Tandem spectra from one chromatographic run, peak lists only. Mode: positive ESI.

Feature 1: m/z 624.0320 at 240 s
{m=331.953 i=2; m=393.969 i=3; m=415.971 i=2; m=455.984 i=3; m=475.992 i=4; m=477.987 i=5; m=540.004 i=13; m=558.014 i=5; m=622.028 i=100; m=624.033 i=3}

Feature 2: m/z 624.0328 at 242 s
{m=331.953 i=2; m=393.970 i=4; m=413.975 i=2; m=415.971 i=2; m=455.985 i=3; m=475.992 i=4; m=477.988 i=5; m=540.004 i=13; m=558.014 i=4; m=622.028 i=100}

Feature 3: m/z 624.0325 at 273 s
{m=393.969 i=3; m=415.972 i=2; m=455.987 i=3; m=475.992 i=3; m=477.988 i=5; m=540.005 i=12; m=558.014 i=4; m=622.029 i=100; m=624.032 i=2}

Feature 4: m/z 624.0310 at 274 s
{m=393.970 i=3; m=413.976 i=2; m=415.972 i=2; m=455.986 i=3; m=475.992 i=3; m=477.989 i=5; m=540.004 i=13; m=558.015 i=4; m=622.028 i=100; m=624.032 i=2}

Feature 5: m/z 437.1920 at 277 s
{m=129.101 i=3; m=159.946 i=3; m=198.041 i=2; m=231.120 i=3; m=279.170 i=3; m=287.082 i=2; m=303.125 i=4; m=354.280 i=2; m=363.218 i=3; m=437.192 i=100}

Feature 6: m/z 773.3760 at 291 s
{m=175.015 i=10; m=231.076 i=5; m=275.066 i=5; m=331.129 i=100; m=332.132 i=16; m=333.139 i=3; m=387.192 i=61; m=388.195 i=17; m=389.198 i=3}

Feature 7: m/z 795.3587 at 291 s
{m=119.084 i=7; m=183.097 i=3; m=379.242 i=4; m=409.173 i=100; m=409.286 i=3; m=410.177 i=24; m=437.191 i=11; m=438.199 i=4; m=453.191 i=5; m=622.021 i=4}

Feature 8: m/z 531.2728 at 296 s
{m=107.085 i=3; m=119.086 i=100; m=120.089 i=9; m=133.065 i=16; m=135.080 i=9; m=263.127 i=10}

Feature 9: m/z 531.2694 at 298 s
{m=107.085 i=5; m=111.043 i=7; m=118.085 i=5; m=119.085 i=100; m=120.088 i=12; m=129.053 i=4; m=133.064 i=18; m=135.079 i=20; m=263.124 i=7; m=264.127 i=3}

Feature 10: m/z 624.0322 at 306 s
{m=393.969 i=3; m=455.986 i=2; m=475.992 i=4; m=477.987 i=4; m=540.004 i=12; m=558.015 i=4; m=622.029 i=100; m=624.033 i=2}

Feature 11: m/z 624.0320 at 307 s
{m=393.969 i=3; m=455.986 i=3; m=475.993 i=3; m=477.988 i=5; m=540.005 i=12; m=558.014 i=5; m=622.029 i=100; m=624.030 i=3}

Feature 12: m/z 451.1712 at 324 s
{m=114.094 i=13; m=170.022 i=9; m=184.072 i=9; m=264.130 i=9; m=307.116 i=10; m=311.257 i=18; m=312.258 i=21; m=336.097 i=9; m=340.877 i=10; m=451.170 i=100}

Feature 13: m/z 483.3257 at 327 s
{m=104.107 i=15; m=125.000 i=8; m=184.073 i=100; m=185.076 i=7; m=186.077 i=2; m=258.109 i=2; m=299.257 i=4; m=300.257 i=2; m=464.313 i=4; m=483.324 i=3}

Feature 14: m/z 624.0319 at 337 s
{m=393.969 i=4; m=415.972 i=2; m=455.986 i=3; m=475.992 i=3; m=477.988 i=5; m=540.005 i=15; m=558.014 i=4; m=622.029 i=100; m=624.033 i=3}

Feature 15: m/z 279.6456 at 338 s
{m=104.107 i=28; m=112.991 i=27; m=118.920 i=23; m=136.930 i=42; m=162.947 i=47; m=172.950 i=23; m=180.956 i=27; m=184.073 i=100; m=192.955 i=21; m=198.966 i=21}

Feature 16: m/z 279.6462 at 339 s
{m=104.109 i=38; m=112.991 i=40; m=125.000 i=45; m=136.930 i=65; m=154.942 i=29; m=162.948 i=66; m=180.957 i=33; m=184.073 i=100; m=198.965 i=37; m=210.967 i=37}

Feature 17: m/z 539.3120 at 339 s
{m=104.107 i=42; m=105.109 i=5; m=146.982 i=17; m=184.074 i=10; m=212.049 i=6; m=337.205 i=9; m=337.272 i=12; m=483.247 i=100; m=484.248 i=8; m=502.327 i=15}

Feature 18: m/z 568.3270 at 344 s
{m=104.105 i=15; m=124.998 i=7; m=184.069 i=100; m=185.073 i=6; m=199.033 i=5; m=240.092 i=3; m=507.237 i=5; m=550.312 i=6; m=551.316 i=2; m=568.324 i=21}

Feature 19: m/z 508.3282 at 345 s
{m=104.106 i=19; m=124.998 i=10; m=155.005 i=4; m=184.070 i=100; m=185.074 i=10; m=258.102 i=4; m=325.268 i=5; m=337.267 i=8; m=490.316 i=6; m=508.327 i=16}

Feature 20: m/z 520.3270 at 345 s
{m=104.105 i=18; m=124.997 i=14; m=146.980 i=6; m=184.069 i=100; m=185.071 i=8; m=313.266 i=12; m=337.268 i=5; m=459.237 i=8; m=503.316 i=5; m=520.326 i=24}

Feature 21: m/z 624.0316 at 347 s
{m=393.969 i=4; m=413.976 i=2; m=415.970 i=2; m=455.986 i=3; m=475.992 i=3; m=477.987 i=5; m=540.004 i=12; m=558.014 i=5; m=622.028 i=100; m=624.031 i=2}

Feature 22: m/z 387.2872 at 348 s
{m=136.931 i=8; m=175.014 i=77; m=183.030 i=8; m=209.026 i=9; m=231.078 i=28; m=241.071 i=9; m=259.075 i=26; m=315.134 i=100; m=316.135 i=26; m=371.195 i=21}

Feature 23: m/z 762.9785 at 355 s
{m=104.107 i=100; m=184.073 i=29; m=459.247 i=59; m=460.251 i=15; m=478.327 i=24; m=485.779 i=19; m=515.310 i=25; m=515.816 i=20; m=518.320 i=52; m=519.322 i=22}

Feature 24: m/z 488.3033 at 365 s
{m=155.008 i=12; m=184.075 i=15; m=235.168 i=15; m=257.151 i=100; m=275.161 i=29; m=281.158 i=42; m=313.272 i=67; m=314.275 i=27; m=380.230 i=12; m=389.234 i=13}

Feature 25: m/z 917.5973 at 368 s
{m=216.062 i=10; m=284.295 i=11; m=339.288 i=100; m=340.290 i=23; m=419.253 i=12; m=438.296 i=60; m=439.299 i=12; m=462.295 i=25; m=480.307 i=79; m=481.310 i=17}

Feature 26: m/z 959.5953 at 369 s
{m=104.105 i=20; m=184.070 i=37; m=339.282 i=35; m=340.288 i=15; m=462.288 i=13; m=480.300 i=29; m=522.346 i=100; m=523.352 i=31; m=544.326 i=22; m=545.330 i=8}

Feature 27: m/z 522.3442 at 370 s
{m=104.105 i=36; m=105.108 i=2; m=124.997 i=11; m=166.058 i=4; m=184.070 i=100; m=185.071 i=10; m=258.103 i=4; m=339.279 i=6; m=504.330 i=7; m=522.342 i=26}

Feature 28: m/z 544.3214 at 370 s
{m=104.104 i=27; m=146.978 i=20; m=184.069 i=4; m=339.279 i=19; m=340.282 i=4; m=485.250 i=100; m=486.253 i=21; m=487.255 i=5; m=504.328 i=3; m=544.321 i=14}

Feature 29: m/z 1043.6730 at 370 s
{m=104.105 i=11; m=184.068 i=21; m=504.329 i=5; m=522.341 i=100; m=523.343 i=26; m=524.346 i=5; m=1043.673 i=11}

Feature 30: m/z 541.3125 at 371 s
{m=104.104 i=36; m=146.977 i=20; m=184.068 i=7; m=339.279 i=22; m=441.223 i=4; m=475.199 i=5; m=485.249 i=100; m=486.253 i=12; m=504.330 i=6; m=541.311 i=4}

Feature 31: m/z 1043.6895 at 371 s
{m=104.106 i=12; m=184.071 i=25; m=504.336 i=5; m=522.348 i=100; m=523.351 i=25; m=524.353 i=4; m=1043.688 i=9}

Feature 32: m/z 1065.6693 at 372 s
{m=104.106 i=30; m=184.070 i=4; m=485.257 i=37; m=486.259 i=12; m=522.348 i=8; m=536.361 i=3; m=544.329 i=100; m=545.332 i=30; m=546.334 i=5; m=1065.669 i=13}

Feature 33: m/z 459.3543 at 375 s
{m=121.018 i=14; m=184.066 i=11; m=197.135 i=11; m=209.040 i=11; m=236.041 i=11; m=239.127 i=14; m=347.139 i=13; m=347.170 i=13; m=403.204 i=11; m=459.350 i=100}

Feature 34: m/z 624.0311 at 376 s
{m=393.969 i=4; m=415.972 i=3; m=455.986 i=3; m=475.993 i=3; m=477.988 i=5; m=540.005 i=12; m=541.007 i=2; m=558.015 i=6; m=622.029 i=100; m=624.032 i=3}

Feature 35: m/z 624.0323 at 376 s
{m=393.969 i=3; m=413.977 i=3; m=455.985 i=3; m=475.992 i=3; m=477.988 i=5; m=540.005 i=12; m=541.006 i=2; m=558.013 i=4; m=622.029 i=100; m=624.032 i=3}

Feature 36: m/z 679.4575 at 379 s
{m=104.106 i=10; m=184.072 i=22; m=296.163 i=8; m=313.918 i=8; m=367.672 i=9; m=436.206 i=9; m=485.267 i=8; m=486.595 i=10; m=632.395 i=13; m=679.458 i=100}

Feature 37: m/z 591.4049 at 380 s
{m=104.107 i=6; m=137.102 i=4; m=146.989 i=4; m=184.074 i=14; m=242.130 i=4; m=267.998 i=7; m=322.012 i=4; m=333.972 i=4; m=456.025 i=4; m=591.404 i=100}

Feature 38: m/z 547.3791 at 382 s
{m=184.073 i=34; m=237.985 i=8; m=365.310 i=10; m=366.308 i=9; m=441.208 i=9; m=459.206 i=13; m=459.234 i=10; m=477.224 i=14; m=487.824 i=8; m=547.377 i=100}

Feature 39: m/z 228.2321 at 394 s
{m=97.064 i=8; m=97.973 i=7; m=118.970 i=10; m=135.054 i=7; m=140.008 i=8; m=141.059 i=7; m=141.955 i=9; m=148.085 i=14; m=201.203 i=7; m=228.232 i=100}

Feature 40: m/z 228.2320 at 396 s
{m=114.092 i=7; m=116.968 i=7; m=118.967 i=8; m=136.070 i=6; m=145.077 i=8; m=177.000 i=8; m=181.947 i=12; m=186.219 i=7; m=187.023 i=7; m=228.232 i=100}

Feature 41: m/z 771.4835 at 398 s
{m=131.076 i=4; m=184.070 i=4; m=184.098 i=4; m=241.083 i=3; m=291.230 i=4; m=326.222 i=3; m=419.192 i=6; m=488.285 i=4; m=540.007 i=4; m=771.484 i=100}

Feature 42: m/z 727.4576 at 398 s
{m=119.085 i=3; m=184.074 i=4; m=294.703 i=2; m=341.308 i=4; m=367.874 i=2; m=392.033 i=3; m=419.185 i=3; m=641.345 i=2; m=707.485 i=3; m=727.458 i=100}

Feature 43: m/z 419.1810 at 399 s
{m=133.059 i=7; m=155.064 i=7; m=194.000 i=7; m=200.102 i=9; m=223.966 i=7; m=277.101 i=8; m=285.111 i=9; m=297.862 i=7; m=379.145 i=7; m=419.183 i=100}

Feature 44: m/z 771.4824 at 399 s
{m=184.071 i=3; m=199.097 i=3; m=221.137 i=4; m=264.980 i=3; m=341.307 i=4; m=375.199 i=3; m=419.185 i=4; m=435.168 i=4; m=590.423 i=3; m=771.484 i=100}

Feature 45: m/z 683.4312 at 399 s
{m=135.082 i=3; m=184.072 i=6; m=331.224 i=3; m=353.121 i=2; m=383.255 i=2; m=390.417 i=2; m=448.917 i=2; m=495.232 i=2; m=529.133 i=2; m=683.432 i=100}

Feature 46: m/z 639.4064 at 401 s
{m=115.098 i=2; m=140.082 i=2; m=184.074 i=3; m=287.139 i=2; m=415.423 i=2; m=442.417 i=2; m=463.346 i=2; m=481.230 i=2; m=528.374 i=2; m=639.406 i=100}

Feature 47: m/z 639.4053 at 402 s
{m=133.089 i=2; m=184.074 i=4; m=229.082 i=2; m=342.310 i=2; m=377.301 i=2; m=443.241 i=2; m=459.304 i=2; m=553.295 i=4; m=619.432 i=2; m=639.405 i=100}

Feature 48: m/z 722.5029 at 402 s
{m=133.085 i=58; m=147.078 i=31; m=165.091 i=25; m=177.110 i=62; m=184.075 i=45; m=247.205 i=84; m=273.221 i=26; m=291.231 i=100; m=335.258 i=39; m=722.497 i=43}

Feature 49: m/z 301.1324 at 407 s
{m=104.105 i=48; m=136.928 i=66; m=154.936 i=36; m=162.944 i=57; m=172.949 i=23; m=180.953 i=36; m=184.068 i=100; m=198.964 i=27; m=210.965 i=28; m=299.339 i=68}

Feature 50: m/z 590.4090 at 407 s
{m=121.062 i=41; m=133.083 i=42; m=147.078 i=32; m=165.087 i=51; m=177.108 i=34; m=184.069 i=29; m=247.198 i=78; m=248.202 i=38; m=291.222 i=100; m=292.226 i=31}

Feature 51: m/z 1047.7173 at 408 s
{m=104.106 i=13; m=184.070 i=23; m=506.350 i=6; m=507.360 i=2; m=524.361 i=100; m=525.364 i=29; m=526.365 i=5; m=546.342 i=3; m=627.454 i=2; m=1047.712 i=11}

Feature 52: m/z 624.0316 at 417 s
{m=393.969 i=2; m=455.985 i=2; m=475.991 i=2; m=477.988 i=5; m=540.005 i=11; m=558.016 i=4; m=622.029 i=100; m=624.031 i=2}

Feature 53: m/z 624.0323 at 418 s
{m=393.969 i=3; m=413.976 i=2; m=455.985 i=3; m=475.992 i=3; m=477.988 i=6; m=540.005 i=13; m=558.015 i=4; m=622.029 i=100; m=624.033 i=3}

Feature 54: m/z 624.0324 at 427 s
{m=393.969 i=3; m=415.969 i=2; m=455.985 i=3; m=475.991 i=3; m=477.987 i=4; m=540.005 i=12; m=558.015 i=4; m=622.029 i=100}

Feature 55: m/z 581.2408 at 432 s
{m=147.115 i=18; m=163.109 i=12; m=180.105 i=13; m=193.120 i=25; m=219.173 i=21; m=260.165 i=29; m=346.173 i=46; m=393.085 i=100; m=525.178 i=24; m=581.240 i=92}

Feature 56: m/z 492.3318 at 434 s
{m=155.006 i=18; m=176.014 i=14; m=320.323 i=100; m=321.327 i=43; m=331.121 i=20; m=332.125 i=15; m=337.193 i=12; m=338.335 i=60; m=418.295 i=16; m=474.318 i=18}

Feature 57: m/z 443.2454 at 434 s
{m=175.012 i=75; m=176.017 i=8; m=181.022 i=7; m=227.042 i=11; m=231.074 i=13; m=275.062 i=20; m=331.123 i=100; m=332.125 i=22; m=333.123 i=6; m=387.182 i=27}

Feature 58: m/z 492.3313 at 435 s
{m=142.025 i=20; m=271.155 i=13; m=305.197 i=16; m=312.213 i=13; m=320.324 i=100; m=321.327 i=20; m=338.328 i=33; m=418.302 i=16; m=474.317 i=14; m=492.325 i=15}

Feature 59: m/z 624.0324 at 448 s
{m=393.969 i=3; m=455.987 i=3; m=475.992 i=3; m=477.987 i=5; m=540.005 i=13; m=558.016 i=4; m=622.029 i=100; m=624.032 i=3}

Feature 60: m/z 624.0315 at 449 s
{m=393.969 i=3; m=413.977 i=2; m=455.985 i=3; m=475.992 i=4; m=477.988 i=5; m=540.004 i=13; m=558.015 i=4; m=622.029 i=100; m=624.030 i=3}

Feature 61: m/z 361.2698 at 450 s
{m=153.970 i=11; m=159.115 i=11; m=163.023 i=12; m=177.011 i=12; m=217.191 i=12; m=279.050 i=11; m=295.083 i=12; m=325.366 i=15; m=345.240 i=12; m=361.271 i=100}

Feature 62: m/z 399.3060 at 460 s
{m=112.088 i=20; m=115.964 i=59; m=116.971 i=21; m=126.970 i=28; m=135.967 i=21; m=195.903 i=16; m=229.924 i=17; m=276.972 i=16; m=285.959 i=19; m=399.309 i=100}

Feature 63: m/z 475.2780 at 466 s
{m=134.980 i=22; m=168.110 i=11; m=175.014 i=11; m=307.224 i=11; m=341.306 i=57; m=342.315 i=20; m=347.926 i=13; m=457.263 i=12; m=460.344 i=11; m=475.274 i=100}

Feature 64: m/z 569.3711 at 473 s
{m=173.996 i=76; m=184.017 i=70; m=186.012 i=61; m=188.010 i=70; m=238.064 i=69; m=282.130 i=100; m=283.127 i=77; m=342.164 i=56; m=435.183 i=78; m=498.258 i=82}

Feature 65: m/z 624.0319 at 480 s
{m=331.952 i=2; m=393.969 i=4; m=413.975 i=3; m=455.987 i=3; m=475.993 i=4; m=477.988 i=7; m=540.004 i=12; m=558.015 i=4; m=622.029 i=100; m=624.032 i=2}

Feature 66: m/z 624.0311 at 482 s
{m=331.951 i=2; m=393.968 i=3; m=455.987 i=3; m=475.992 i=3; m=477.988 i=6; m=540.005 i=13; m=541.007 i=2; m=558.015 i=5; m=622.029 i=100; m=624.031 i=3}

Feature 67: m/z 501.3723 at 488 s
{m=123.082 i=10; m=126.907 i=10; m=131.968 i=10; m=167.037 i=11; m=175.014 i=9; m=176.973 i=10; m=177.008 i=10; m=203.961 i=9; m=367.320 i=14; m=501.371 i=100}

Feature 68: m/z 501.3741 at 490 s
{m=141.000 i=10; m=149.093 i=10; m=233.152 i=12; m=272.875 i=9; m=283.795 i=10; m=323.070 i=11; m=344.033 i=9; m=349.210 i=10; m=457.397 i=14; m=501.370 i=100}

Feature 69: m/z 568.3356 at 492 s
{m=253.123 i=19; m=281.188 i=18; m=309.182 i=36; m=365.244 i=100; m=366.251 i=31; m=369.237 i=23; m=408.303 i=18; m=421.309 i=19; m=438.204 i=19; m=494.261 i=19}

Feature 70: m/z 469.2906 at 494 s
{m=137.057 i=13; m=147.078 i=15; m=163.111 i=100; m=164.116 i=21; m=179.109 i=31; m=294.925 i=10; m=336.172 i=11; m=343.225 i=12; m=357.295 i=12; m=469.287 i=43}

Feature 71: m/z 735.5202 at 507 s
{m=78.916 i=13; m=184.074 i=100; m=185.074 i=28; m=253.931 i=13; m=287.029 i=12; m=292.041 i=14; m=439.287 i=12; m=513.291 i=13; m=578.113 i=12; m=735.519 i=49}

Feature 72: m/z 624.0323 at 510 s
{m=393.969 i=3; m=413.976 i=3; m=455.986 i=3; m=475.992 i=3; m=477.988 i=5; m=540.005 i=12; m=558.015 i=5; m=622.029 i=100; m=624.033 i=3}

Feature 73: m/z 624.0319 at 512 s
{m=331.951 i=2; m=393.969 i=3; m=415.971 i=2; m=455.985 i=3; m=475.992 i=3; m=477.987 i=5; m=540.005 i=12; m=558.014 i=5; m=622.028 i=100; m=624.031 i=2}

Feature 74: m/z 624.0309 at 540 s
{m=351.958 i=2; m=393.969 i=3; m=415.971 i=2; m=455.987 i=3; m=475.992 i=3; m=477.988 i=5; m=540.005 i=13; m=558.014 i=4; m=622.028 i=100; m=624.033 i=3}

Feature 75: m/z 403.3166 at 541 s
{m=99.077 i=6; m=115.965 i=10; m=117.959 i=18; m=169.016 i=11; m=211.924 i=6; m=226.971 i=6; m=338.989 i=10; m=355.254 i=8; m=355.947 i=7; m=403.315 i=100}

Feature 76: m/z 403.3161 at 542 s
{m=115.961 i=13; m=155.015 i=15; m=173.017 i=11; m=179.985 i=16; m=191.000 i=12; m=195.998 i=10; m=247.932 i=13; m=319.106 i=11; m=345.210 i=9; m=403.316 i=100}

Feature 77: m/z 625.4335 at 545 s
{m=351.958 i=4; m=393.970 i=6; m=455.986 i=6; m=475.992 i=7; m=477.987 i=8; m=540.004 i=15; m=541.005 i=4; m=558.013 i=7; m=622.027 i=100; m=623.030 i=42}

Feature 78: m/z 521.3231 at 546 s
{m=184.071 i=2; m=197.082 i=1; m=210.947 i=1; m=436.252 i=1; m=449.231 i=1; m=464.248 i=2; m=465.256 i=2; m=482.417 i=1; m=519.404 i=2; m=521.323 i=100}

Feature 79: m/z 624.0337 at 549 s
{m=393.969 i=3; m=413.974 i=2; m=415.971 i=2; m=455.986 i=3; m=475.991 i=4; m=477.988 i=7; m=540.005 i=14; m=558.016 i=5; m=622.029 i=100; m=624.031 i=3}

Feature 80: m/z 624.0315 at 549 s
{m=351.958 i=2; m=393.971 i=4; m=413.977 i=3; m=455.986 i=3; m=475.992 i=4; m=477.988 i=7; m=540.006 i=14; m=558.015 i=4; m=622.029 i=100; m=624.033 i=3}

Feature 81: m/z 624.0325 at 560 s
{m=331.954 i=2; m=393.970 i=3; m=413.977 i=2; m=415.971 i=2; m=455.986 i=3; m=475.991 i=4; m=477.988 i=5; m=540.005 i=11; m=558.015 i=4; m=622.029 i=100}

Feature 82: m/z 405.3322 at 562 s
{m=125.059 i=12; m=129.957 i=12; m=142.972 i=13; m=175.148 i=12; m=239.046 i=16; m=321.212 i=27; m=339.221 i=29; m=357.238 i=17; m=403.322 i=14; m=405.334 i=100}

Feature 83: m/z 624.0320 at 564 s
{m=393.969 i=3; m=413.976 i=3; m=415.972 i=2; m=455.985 i=3; m=475.993 i=3; m=477.989 i=6; m=540.004 i=14; m=558.016 i=4; m=622.029 i=100; m=624.032 i=3}

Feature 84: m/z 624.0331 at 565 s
{m=331.953 i=3; m=393.969 i=4; m=413.976 i=3; m=455.988 i=3; m=475.992 i=3; m=477.987 i=5; m=540.004 i=13; m=541.005 i=2; m=558.015 i=5; m=622.028 i=100}

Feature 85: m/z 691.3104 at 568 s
{m=95.094 i=14; m=155.986 i=16; m=170.998 i=14; m=184.073 i=22; m=252.167 i=12; m=360.322 i=15; m=380.330 i=12; m=650.271 i=15; m=658.631 i=12; m=691.309 i=100}

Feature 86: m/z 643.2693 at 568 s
{m=134.102 i=4; m=195.094 i=4; m=200.008 i=4; m=228.025 i=4; m=375.152 i=8; m=385.170 i=4; m=471.979 i=4; m=623.424 i=4; m=640.317 i=4; m=643.269 i=100}

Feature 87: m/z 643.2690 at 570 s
{m=137.055 i=2; m=204.105 i=2; m=226.072 i=2; m=251.026 i=2; m=342.942 i=2; m=531.069 i=2; m=622.301 i=3; m=623.286 i=4; m=623.339 i=3; m=643.269 i=100}

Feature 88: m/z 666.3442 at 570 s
{m=170.990 i=13; m=209.200 i=15; m=309.133 i=9; m=430.199 i=10; m=433.139 i=11; m=565.225 i=14; m=621.288 i=100; m=622.000 i=44; m=622.290 i=54; m=623.292 i=17}

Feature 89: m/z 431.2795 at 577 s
{m=98.953 i=29; m=139.978 i=29; m=141.972 i=34; m=147.105 i=100; m=260.969 i=47; m=321.053 i=76; m=322.046 i=61; m=342.071 i=32; m=349.080 i=48; m=431.282 i=66}

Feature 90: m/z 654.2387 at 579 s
{m=336.977 i=15; m=393.032 i=19; m=525.105 i=24; m=526.107 i=9; m=581.160 i=100; m=582.162 i=32; m=583.166 i=5; m=637.215 i=64; m=638.217 i=30; m=639.223 i=7}

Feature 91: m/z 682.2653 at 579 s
{m=336.976 i=21; m=393.030 i=26; m=525.105 i=20; m=526.107 i=24; m=581.161 i=46; m=582.163 i=100; m=583.164 i=55; m=637.213 i=42; m=638.218 i=61; m=639.219 i=32}

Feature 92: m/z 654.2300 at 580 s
{m=336.971 i=18; m=393.024 i=22; m=394.029 i=5; m=525.098 i=24; m=526.101 i=8; m=581.153 i=100; m=582.154 i=31; m=583.160 i=7; m=637.206 i=54; m=638.210 i=25}

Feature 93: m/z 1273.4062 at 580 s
{m=525.098 i=4; m=581.153 i=32; m=582.155 i=12; m=583.158 i=2; m=637.206 i=100; m=638.209 i=33; m=639.211 i=7}

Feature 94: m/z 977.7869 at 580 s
{m=581.152 i=7; m=582.157 i=2; m=637.204 i=20; m=638.207 i=9; m=639.214 i=2; m=659.185 i=100; m=660.187 i=45; m=661.190 i=10; m=662.192 i=2; m=677.188 i=3}

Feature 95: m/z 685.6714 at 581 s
{m=116.126 i=15; m=133.080 i=15; m=179.038 i=20; m=336.974 i=23; m=525.095 i=17; m=581.152 i=100; m=582.154 i=39; m=637.198 i=73; m=638.209 i=18; m=665.208 i=15}

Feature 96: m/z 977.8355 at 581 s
{m=581.179 i=7; m=582.186 i=3; m=637.237 i=15; m=638.239 i=7; m=639.247 i=4; m=659.216 i=100; m=660.219 i=55; m=661.222 i=12; m=677.228 i=3}

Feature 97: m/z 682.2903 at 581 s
{m=336.989 i=24; m=393.045 i=25; m=525.130 i=15; m=526.133 i=34; m=581.178 i=59; m=582.183 i=100; m=583.184 i=43; m=637.240 i=31; m=638.241 i=67; m=639.247 i=30}

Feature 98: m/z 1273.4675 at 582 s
{m=393.044 i=8; m=525.129 i=7; m=581.180 i=48; m=582.186 i=16; m=633.265 i=6; m=637.238 i=100; m=637.338 i=7; m=638.237 i=41; m=639.247 i=13; m=660.215 i=5}

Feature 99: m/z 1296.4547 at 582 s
{m=340.163 i=8; m=415.003 i=5; m=503.272 i=5; m=581.198 i=7; m=637.235 i=10; m=638.248 i=12; m=639.295 i=5; m=659.216 i=100; m=660.217 i=35; m=661.226 i=11}

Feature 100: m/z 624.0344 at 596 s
{m=331.953 i=3; m=393.970 i=4; m=415.972 i=3; m=455.986 i=4; m=475.993 i=4; m=477.989 i=6; m=540.005 i=15; m=558.017 i=5; m=622.029 i=100; m=624.031 i=2}

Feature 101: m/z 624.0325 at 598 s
{m=331.956 i=3; m=393.968 i=5; m=413.976 i=2; m=455.985 i=4; m=475.991 i=4; m=477.987 i=5; m=540.005 i=13; m=558.016 i=4; m=622.029 i=100; m=624.033 i=2}

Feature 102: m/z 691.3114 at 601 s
{m=204.081 i=8; m=209.057 i=8; m=234.033 i=8; m=236.998 i=9; m=337.239 i=9; m=419.310 i=9; m=482.762 i=8; m=491.426 i=8; m=689.336 i=8; m=691.309 i=100}

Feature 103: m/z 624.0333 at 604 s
{m=393.969 i=4; m=413.975 i=2; m=415.970 i=2; m=455.986 i=3; m=475.994 i=4; m=477.988 i=5; m=540.004 i=13; m=558.015 i=4; m=622.028 i=100; m=624.032 i=3}

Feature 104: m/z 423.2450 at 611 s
{m=116.970 i=59; m=142.999 i=54; m=153.019 i=83; m=170.993 i=67; m=173.008 i=61; m=174.987 i=96; m=189.004 i=100; m=198.997 i=83; m=203.020 i=65; m=359.201 i=76}

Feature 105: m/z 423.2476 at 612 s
{m=156.978 i=37; m=158.993 i=100; m=170.995 i=44; m=173.008 i=53; m=174.989 i=76; m=176.983 i=45; m=184.984 i=47; m=185.009 i=45; m=189.005 i=86; m=199.026 i=57}

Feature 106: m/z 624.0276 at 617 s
{m=393.967 i=3; m=413.974 i=2; m=455.982 i=2; m=475.987 i=3; m=477.984 i=5; m=540.001 i=14; m=558.011 i=5; m=622.024 i=100; m=624.027 i=3}

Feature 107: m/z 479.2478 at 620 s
{m=133.975 i=10; m=151.108 i=8; m=323.901 i=9; m=338.848 i=9; m=339.271 i=13; m=341.281 i=9; m=341.318 i=9; m=358.199 i=8; m=375.205 i=10; m=479.245 i=100}

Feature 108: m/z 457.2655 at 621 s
{m=174.973 i=10; m=182.885 i=10; m=289.086 i=20; m=332.750 i=13; m=345.146 i=88; m=346.154 i=16; m=401.207 i=100; m=402.207 i=27; m=455.349 i=11; m=457.268 i=15}

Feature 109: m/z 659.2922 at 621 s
{m=62.005 i=2; m=97.024 i=2; m=138.047 i=2; m=157.019 i=2; m=298.120 i=2; m=348.865 i=2; m=516.982 i=2; m=629.363 i=2; m=642.395 i=2; m=659.294 i=100}

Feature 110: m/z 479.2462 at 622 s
{m=118.962 i=11; m=169.039 i=7; m=260.157 i=7; m=314.966 i=7; m=339.265 i=8; m=342.034 i=7; m=342.144 i=8; m=351.200 i=8; m=374.221 i=8; m=479.245 i=100}

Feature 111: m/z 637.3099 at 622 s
{m=165.022 i=58; m=173.029 i=27; m=240.073 i=26; m=241.052 i=30; m=242.063 i=31; m=297.113 i=25; m=353.172 i=100; m=354.180 i=41; m=581.251 i=57; m=637.311 i=95}

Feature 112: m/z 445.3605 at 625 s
{m=127.994 i=11; m=144.998 i=11; m=184.013 i=11; m=184.070 i=11; m=258.153 i=11; m=294.946 i=11; m=316.329 i=12; m=329.184 i=12; m=351.231 i=14; m=445.359 i=100}

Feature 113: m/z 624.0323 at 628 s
{m=393.970 i=4; m=413.975 i=3; m=455.986 i=4; m=475.993 i=3; m=477.989 i=6; m=540.005 i=14; m=541.007 i=2; m=558.016 i=5; m=622.029 i=100; m=624.032 i=3}

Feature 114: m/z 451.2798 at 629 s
{m=149.035 i=8; m=272.964 i=9; m=286.971 i=8; m=294.185 i=7; m=329.175 i=8; m=341.321 i=9; m=347.185 i=12; m=354.984 i=7; m=395.215 i=8; m=451.280 i=100}

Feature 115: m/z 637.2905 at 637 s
{m=181.025 i=5; m=184.069 i=4; m=239.046 i=8; m=271.206 i=4; m=369.169 i=6; m=449.137 i=35; m=450.142 i=11; m=581.234 i=16; m=582.237 i=5; m=637.289 i=100}

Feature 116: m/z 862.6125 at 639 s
{m=184.071 i=13; m=252.265 i=10; m=264.266 i=100; m=265.273 i=26; m=282.276 i=26; m=502.484 i=19; m=504.492 i=10; m=520.502 i=74; m=521.505 i=20; m=844.600 i=9}

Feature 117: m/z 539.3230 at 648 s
{m=143.085 i=11; m=172.995 i=10; m=258.922 i=12; m=259.018 i=9; m=281.876 i=9; m=312.951 i=11; m=387.747 i=9; m=388.268 i=11; m=508.367 i=10; m=539.325 i=100}

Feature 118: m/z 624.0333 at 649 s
{m=331.954 i=3; m=393.968 i=3; m=455.987 i=3; m=475.992 i=3; m=477.988 i=5; m=540.005 i=12; m=558.016 i=5; m=622.029 i=100; m=624.031 i=3}

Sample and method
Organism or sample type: Homo sapiens
Instrument: maXis
Preparation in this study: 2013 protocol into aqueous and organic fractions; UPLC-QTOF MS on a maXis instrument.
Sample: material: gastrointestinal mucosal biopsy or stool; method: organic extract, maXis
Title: Human dataset
Keywords: Human, Gastrointestinal tract
Repository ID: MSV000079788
